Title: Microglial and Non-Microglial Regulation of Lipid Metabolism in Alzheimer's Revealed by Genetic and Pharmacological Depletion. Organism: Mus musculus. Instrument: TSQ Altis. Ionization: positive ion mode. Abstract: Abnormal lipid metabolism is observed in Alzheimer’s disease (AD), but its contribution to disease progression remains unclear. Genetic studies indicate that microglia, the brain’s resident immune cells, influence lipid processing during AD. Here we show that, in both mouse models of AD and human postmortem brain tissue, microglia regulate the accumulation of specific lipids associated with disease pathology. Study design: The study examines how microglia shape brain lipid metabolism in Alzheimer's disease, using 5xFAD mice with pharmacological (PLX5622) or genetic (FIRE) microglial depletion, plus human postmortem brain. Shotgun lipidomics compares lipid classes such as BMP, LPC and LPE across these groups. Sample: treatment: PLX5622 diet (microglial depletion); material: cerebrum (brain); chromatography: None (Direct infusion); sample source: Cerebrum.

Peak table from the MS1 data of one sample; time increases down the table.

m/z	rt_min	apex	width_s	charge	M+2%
611.0	12.14	2.8e5	26	-	-
961.9	12.14	2.7e5	8	-	-
905.1	12.14	2.7e5	19	-	-
892.9	12.14	2.6e5	12	-	-
979.4	12.14	2.6e5	13	1	-
825.0	12.16	6.0e5	7	-	-
643.3	12.16	3.9e5	7	-	-
965.6	12.16	2.9e5	9	-	-
651.8	12.16	2.9e5	11	-	-
717.1	12.16	2.7e5	6	-	-
891.2	12.16	2.7e5	10	-	-
828.0	12.18	5.2e5	12	-	-
852.2	12.18	3.5e5	12	-	-
997.2	12.18	2.9e5	11	-	-
988.6	12.18	2.7e5	27	-	-
651.1	12.19	4.0e5	9	-	-
913.2	12.19	3.5e5	16	-	-
967.4	12.19	3.1e5	16	-	-
749.7	12.21	6.4e5	8	-	-
975.9	12.21	2.8e5	22	-	-
952.8	12.23	2.8e5	10	-	-
987.7	12.23	2.6e5	38	-	-
950.0	12.23	2.6e5	6	-	-
884.6	12.24	4.1e5	15	-	-
932.4	12.24	2.8e5	21	-	-
922.3	12.24	2.8e5	13	-	-
711.9	12.26	3.1e5	5	-	-
999.1	12.26	2.9e5	20	-	-
920.9	12.26	2.7e5	6	-	-
867.1	12.26	2.7e5	15	-	-
885.9	12.28	3.4e5	4	-	-
972.2	12.28	3.2e5	25	-	-
637.1	12.28	3.0e5	11	-	-
876.1	12.28	2.9e5	19	-	-
715.9	12.29	3.3e5	8	-	-
604.9	12.29	3.1e5	8	-	-
729.4	12.29	3.0e5	7	-	-
902.4	12.31	3.8e5	14	-	-
598.8	12.31	3.2e5	12	-	-
955.1	12.31	2.7e5	19	-	-
